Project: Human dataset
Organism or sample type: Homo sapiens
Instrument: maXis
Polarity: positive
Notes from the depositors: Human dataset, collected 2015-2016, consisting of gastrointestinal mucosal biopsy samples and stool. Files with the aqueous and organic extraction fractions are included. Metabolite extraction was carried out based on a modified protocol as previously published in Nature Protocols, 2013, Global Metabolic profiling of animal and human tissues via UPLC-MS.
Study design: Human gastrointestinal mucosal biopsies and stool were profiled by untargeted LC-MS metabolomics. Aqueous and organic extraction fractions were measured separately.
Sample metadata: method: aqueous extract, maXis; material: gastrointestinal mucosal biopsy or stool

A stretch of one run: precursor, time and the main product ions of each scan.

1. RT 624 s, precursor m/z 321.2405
strong (>30%): 107.086 109.098 109.115 113.061 117.068 131.088 133.097 135.110 139.109 148.124 149.133 153.127 159.082 160.125 167.142 179.110 181.088 181.160 184.095 189.157 195.102 205.200 213.017 217.147 218.151 219.131 223.067 225.051 227.165 235.216 237.121 247.242 248.913 261.181 262.166 279.173

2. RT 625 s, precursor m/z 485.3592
strong (>30%): 485.359
medium (5-30%): 321.272 482.365 483.347 483.373
weak (<5%): 107.084 119.084 135.123 147.116 148.120 151.065 161.134 165.115 179.141 189.162 191.184 201.158 208.062 215.182 217.085 233.151 240.131 242.162 280.705 313.275 319.268 322.282 334.196 339.215 340.223 357.229 380.263 396.346 442.343 452.345 467.354

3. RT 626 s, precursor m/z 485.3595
strong (>30%): 485.360
medium (5-30%): 313.274 321.274 482.369 483.371
weak (<5%): 101.062 105.066 119.084 121.105 123.084 123.124 160.072 161.129 175.105 179.143 187.143 189.170 190.086 193.161 201.172 205.155 205.186 233.157 275.220 281.222 308.185 321.207 322.279 328.977 337.203 367.250 424.333 435.501 452.340 469.369 477.832

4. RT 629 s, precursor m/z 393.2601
strong (>30%): 161.131 215.058 337.184 393.262
medium (5-30%): 95.102 108.997 109.103 109.119 112.083 133.067 164.143 167.092 172.994 179.056 185.008 196.118 198.996 241.052 267.165 270.241 303.185 304.198 321.204 328.999 333.239 335.167 340.224 349.149 350.340 353.178 354.201 355.208 356.198 359.185 369.174 373.183

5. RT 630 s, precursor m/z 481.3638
strong (>30%): 481.363
medium (5-30%): 109.104 133.099 149.130 165.091 187.113 207.167 243.082 249.183 277.212 301.219 316.234 321.275 329.239 335.296 339.213 397.305 451.348 452.356 479.344
weak (<5%): 91.053 142.922 167.133 189.162 203.072 236.252 237.146 257.227 269.159 273.224 320.258 322.680 335.194 395.323 398.280 479.780

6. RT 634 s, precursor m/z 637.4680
strong (>30%): 337.204 339.221 355.214 357.232 373.225
medium (5-30%): 191.176 321.208 322.240 323.253 335.255 336.256 338.205 340.222 343.223 356.221 358.233 374.228 375.237 485.309 559.226 634.410 635.453 635.916 637.473
weak (<5%): 97.006 125.097 258.256 329.209 355.438 373.336 385.172 387.182 403.171 597.384 634.907 635.352

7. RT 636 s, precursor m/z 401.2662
strong (>30%): 339.215 401.264
medium (5-30%): 97.064 105.076 115.965 122.101 145.993 149.092 151.075 165.095 165.148 174.095 175.039 197.053 198.029 200.899 203.114 209.062 215.026 224.979 237.170 255.210 275.131 292.116 301.693 311.113 311.185 317.982 321.211 337.200 340.222 342.790 357.244 361.177 373.225 399.357

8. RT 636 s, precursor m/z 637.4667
strong (>30%): 337.205 339.220 355.214
medium (5-30%): 193.085 321.211 321.236 322.242 335.254 336.257 338.210 338.266 340.218 343.220 356.218 357.233 373.226 374.230 375.236 385.165 634.412 635.453 637.470
weak (<5%): 127.111 195.085 201.099 225.161 233.172 244.070 256.111 297.097 323.248 358.232 376.230 552.287 611.716 635.917

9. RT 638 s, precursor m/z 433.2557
strong (>30%): 151.076
medium (5-30%): 123.076 133.102 137.062 152.079 171.028 182.054 189.006 189.095 190.171 191.110 207.101 212.043 215.029 217.120 221.111 271.084 299.190 301.180 317.199 321.208 338.196 357.164 357.194 373.176 373.227 401.277 413.337 431.315 431.346 433.253
weak (<5%): 154.024 209.019 266.098 304.236 337.186

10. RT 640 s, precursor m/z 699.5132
strong (>30%): 401.266 402.268
medium (5-30%): 321.240 322.244
weak (<5%): 125.021 403.271

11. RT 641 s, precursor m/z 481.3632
strong (>30%): 481.364
medium (5-30%): 317.197 397.310 479.346
weak (<5%): 97.064 124.082 125.073 127.008 139.072 155.012 158.976 165.094 168.030 168.102 175.144 189.167 191.099 208.087 218.127 242.093 242.118 292.109 304.080 310.232 319.256 321.281 329.237 333.214 337.212 357.215 373.238 383.174 398.304 453.992 465.338 478.362

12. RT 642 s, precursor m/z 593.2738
strong (>30%): 593.275
medium (5-30%): 355.214 533.253 534.258
weak (<5%): 109.098 144.064 198.130 277.218 299.254 321.210 337.202 338.211 352.165 356.217 357.233 373.227 385.331 431.187 432.196 447.210 460.225 461.233 462.234 487.247 492.246 505.217 507.226 515.244 535.264 536.273 555.370 565.228 565.276 590.384 591.386 591.419

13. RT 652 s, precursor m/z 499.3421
strong (>30%): 497.362 499.339
medium (5-30%): 98.105 105.073 107.088 111.047 146.020 155.011 165.130 174.095 179.113 179.173 180.109 192.109 201.167 219.110 229.136 235.167 250.136 284.147 316.033 325.259 354.210 354.341 355.155 356.190 357.196 366.214 401.372 439.183 453.361 462.167 463.237 475.152 480.359 485.358

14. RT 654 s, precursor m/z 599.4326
strong (>30%): 319.195 337.204
medium (5-30%): 320.197 338.207 339.209 355.216
weak (<5%): 180.098 281.246 299.252 303.215 319.051 321.228 340.240 341.197 356.219

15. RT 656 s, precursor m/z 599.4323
strong (>30%): 319.194 337.204
medium (5-30%): 320.196 321.208 338.210 355.214
weak (<5%): 79.095 105.070 121.098 149.127 157.105 177.160 179.019 203.148 217.077 228.952 267.236 283.257 303.229 318.189 322.207 339.212 340.215 342.082 353.012 356.211 430.247 472.300 514.239 596.284 597.343 597.416

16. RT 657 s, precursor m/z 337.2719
strong (>30%): 319.192 337.271
medium (5-30%): 97.104 126.976 128.989 131.001 132.997 139.009 140.993 142.999 150.979 151.004 155.003 156.994 157.011 165.020 167.036 169.013 170.996 172.990 174.988 184.985 185.011 186.997 189.005 190.998 199.002 203.011 211.022 212.033 225.040 226.043 237.125 239.055 247.242 320.197

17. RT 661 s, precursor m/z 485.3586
strong (>30%): 485.360
medium (5-30%): 483.379
weak (<5%): 135.113 151.851 152.136 183.008 187.143 189.122 200.174 203.184 210.126 219.753 232.164 265.242 267.126 277.099 277.178 283.131 313.267 316.252 318.141 321.287 322.215 325.758 338.723 339.218 355.215 355.290 367.258 382.770 392.731 452.363 466.369 467.351 468.331 482.360

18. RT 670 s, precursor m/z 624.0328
strong (>30%): 622.028
medium (5-30%): 477.987 540.005
weak (<5%): 331.954 393.971 413.983 415.973 455.985 475.992 541.010 558.015 624.035

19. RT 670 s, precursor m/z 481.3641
strong (>30%): 481.365
medium (5-30%): 83.924 113.962 121.096 155.008 167.128 173.101 199.182 201.006 202.097 209.045 228.126 266.125 267.054 271.201 275.197 287.164 294.218 299.206 313.272 316.245 317.975 320.264 322.196 325.091 329.245 343.970 349.149 354.975 357.063 369.202 395.295 398.308 421.148 451.362 479.349

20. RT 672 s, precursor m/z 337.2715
strong (>30%): 295.193 313.206 314.205 331.215 337.270
medium (5-30%): 95.090 116.041 133.000 137.060 139.084 140.986 151.986 154.993 155.021 158.089 165.025 167.111 174.990 184.030 185.008 189.000 191.004 196.994 198.996 205.030 225.040 226.046 257.244 296.196 297.120 297.204 297.227 317.198 332.216 333.241 335.251

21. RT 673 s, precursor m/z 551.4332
strong (>30%): 295.193 313.204 331.216
medium (5-30%): 119.085 151.085 174.003 174.137 180.103 186.031 191.158 213.188 221.127 225.132 257.250 294.230 296.194 297.192 303.234 312.248 314.210 327.190 328.721 332.215 349.227 355.215 375.342 435.216 437.285 481.367 485.353 523.283 524.281 535.269 549.041 549.248 549.322

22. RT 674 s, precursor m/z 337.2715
strong (>30%): 295.194 313.205 331.216 335.256 337.267
medium (5-30%): 95.085 129.077 135.083 140.992 148.993 152.996 161.117 164.142 167.036 169.022 171.998 172.988 173.059 185.004 187.123 199.009 211.240 248.245 257.245 275.265 281.222 293.076 293.168 296.197 297.205 303.740 308.112 314.208 319.194 321.195 332.214

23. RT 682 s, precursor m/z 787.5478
strong (>30%): 787.546
medium (5-30%): 99.079 184.073 200.051 209.128 254.140 270.994 272.283 273.056 323.156 344.258 374.175 395.254 397.213 397.279 405.133 413.261 415.226 428.737 447.768 456.277 476.285 477.224 477.907 500.375 506.811 509.233 517.204 519.320 533.351 571.553 643.579 655.453 669.545 702.154 714.778

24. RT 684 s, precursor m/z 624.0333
strong (>30%): 622.029
medium (5-30%): 477.988 540.006 558.015
weak (<5%): 331.956 393.973 415.972 455.986 475.991 541.011 624.033

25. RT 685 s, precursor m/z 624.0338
strong (>30%): 622.029
medium (5-30%): 540.005
weak (<5%): 393.969 413.976 415.973 455.991 475.993 477.990 558.015

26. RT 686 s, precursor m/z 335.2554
strong (>30%): 335.254
medium (5-30%): 95.090 135.020 137.066 153.008 167.020 169.118 173.012 176.998 178.117 181.054 187.143 189.001 189.165 193.053 199.029 199.064 201.811 202.088 205.047 205.880 206.048 223.942 237.112 249.128 252.237 280.215 285.352 305.233 310.226 311.120 319.185 331.053 331.135 331.220 333.300

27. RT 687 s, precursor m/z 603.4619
strong (>30%): 321.209 339.220 357.231
medium (5-30%): 221.155 319.191 320.192 322.214 323.217 337.210 340.222 341.232 358.231 601.373 601.429
weak (<5%): 151.153 169.100 176.924 177.165 180.093 186.128 187.036 189.119 191.062 236.203 283.161 290.156 305.222 326.232 335.223 338.198 342.219 355.214 476.142 536.384 585.386 600.350

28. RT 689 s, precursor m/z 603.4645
strong (>30%): 321.210 339.220
medium (5-30%): 322.212 340.224 357.233
weak (<5%): 319.192 320.193 323.217 325.207 337.203 341.220 358.236

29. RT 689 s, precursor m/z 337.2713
strong (>30%): 321.208 335.256 337.269
medium (5-30%): 67.058 142.990 144.979 149.126 152.990 153.022 157.107 159.006 163.098 163.146 164.872 165.019 169.051 170.994 171.032 174.994 177.030 181.056 182.102 185.990 191.028 193.003 220.057 225.039 228.097 235.057 249.067 273.138 303.154 322.210 323.222 323.274 335.304

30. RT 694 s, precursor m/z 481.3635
strong (>30%): 227.102 481.361
medium (5-30%): 97.965 131.002 139.049 151.141 152.155 156.047 166.093 194.952 229.033 230.929 276.979 284.939 285.188 298.941 306.999 307.142 312.996 321.212 324.207 326.200 329.005 329.201 335.872 336.003 339.223 340.224 353.041 357.231 363.245 392.727 429.368 439.322 461.414 479.347

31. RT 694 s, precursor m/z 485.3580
strong (>30%): 485.357
medium (5-30%): 203.068 227.104 228.102 321.211 322.210 339.221 387.143 469.343 483.341
weak (<5%): 149.128 149.165 153.127 159.094 168.100 170.997 187.073 218.110 226.120 244.901 247.163 258.924 265.220 323.209 329.281 340.211 380.996 400.205 405.221 406.167 427.312 451.278 467.371 468.327 482.158 482.377

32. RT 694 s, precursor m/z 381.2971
strong (>30%): 131.002 153.020 156.978 157.014 167.036 170.996 172.990 174.991 181.050 184.985 185.010 187.007 189.006 199.002 199.025 201.023
medium (5-30%): 140.993 143.001 152.994 155.000 155.035 165.022 181.013 183.046 193.007 195.068 203.021 205.016 209.083 213.043 215.039 235.099 253.079 321.209 337.163 339.182

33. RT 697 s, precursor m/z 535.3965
strong (>30%): 145.086 239.099 283.189 311.211 312.225 313.204 438.266 439.289 461.231 463.286 476.260 477.271 507.268 508.240 509.291 532.694
medium (5-30%): 99.938 119.090 121.155 179.104 185.139 212.022 234.100 237.072 247.026 259.193 299.137 336.182 339.214 341.225 343.250 413.156 440.332 462.248 498.272 510.290

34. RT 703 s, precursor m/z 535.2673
strong (>30%): 535.267
medium (5-30%): 107.083 119.103 135.081 147.111 148.078 165.097 187.145 192.998 224.929 231.216 232.089 247.170 250.964 282.947 283.264 297.216 303.140 311.221 311.261 319.182 330.181 333.283 341.038 341.119 387.155 433.222 435.247 461.234 475.243 497.328 506.236 507.271 508.245 533.382 533.414

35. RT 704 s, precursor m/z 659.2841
strong (>30%): 659.284
medium (5-30%): 122.062 144.105 147.121 175.111 200.014 224.047 226.079 229.072 229.202 243.147 248.128 292.122 303.150 322.210 325.166 335.150 336.176 336.202 337.198 337.275 341.208 359.126 368.193 368.246 371.240 391.181 399.186 401.787 441.067 520.881 555.725 598.104 603.416 643.432 657.489

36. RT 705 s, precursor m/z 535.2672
strong (>30%): 535.269
medium (5-30%): 131.004 137.105 149.135 175.131 194.097 245.035 331.226 396.439 434.397 437.270 449.237 449.314 457.157 463.263 476.262 497.148 507.283 509.285 510.281 532.358 533.367
weak (<5%): 125.102 165.094 177.075 188.998 200.146 269.032 311.278 332.194 337.263 384.695 385.242 391.238 461.281 474.239

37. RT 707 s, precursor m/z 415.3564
strong (>30%): 151.074
medium (5-30%): 123.082 135.077 149.099 152.080 165.093 177.091 191.108 205.127
weak (<5%): 97.018 134.106 141.093 144.126 159.077 163.069 163.106 170.990 173.096 176.079 179.067 185.009 187.005 192.112 193.117 204.031 206.126 211.153 225.042 261.174 278.887 289.164 313.196 313.244 331.212 355.222 398.219

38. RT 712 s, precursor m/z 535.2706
strong (>30%): 535.268
medium (5-30%): 95.083 124.047 140.888 165.065 176.964 179.147 181.123 187.085 237.235 259.113 261.126 289.178 298.116 299.292 311.208 314.983 319.190 321.680 323.113 358.308 436.274 437.271 447.223 448.305 449.223 462.229 464.244 476.261 478.102 493.348 497.743 499.303 508.253 509.291 533.373

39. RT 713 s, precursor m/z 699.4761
strong (>30%): 699.470
medium (5-30%): 145.040 153.021 161.134 163.116 166.002 166.090 184.052 195.133 196.143 198.035 233.163 238.066 323.209 339.192 367.220 387.182 410.866 415.241 426.248 432.243 441.879 448.307 528.192 574.912 591.343 601.052 606.436 653.437 659.299 680.481 681.774 688.259 694.470 696.529 696.948

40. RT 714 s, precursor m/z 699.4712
strong (>30%): 699.471
medium (5-30%): 102.055 103.077 107.087 115.957 121.068 145.996 147.044 163.073 202.114 215.172 239.145 241.131 262.966 265.194 301.106 317.209 325.241 367.083 380.713 427.168 436.004 473.951 532.643 547.332 558.454 567.815 571.215 597.121 599.365 659.283 661.331 664.993 679.090 687.267 697.462
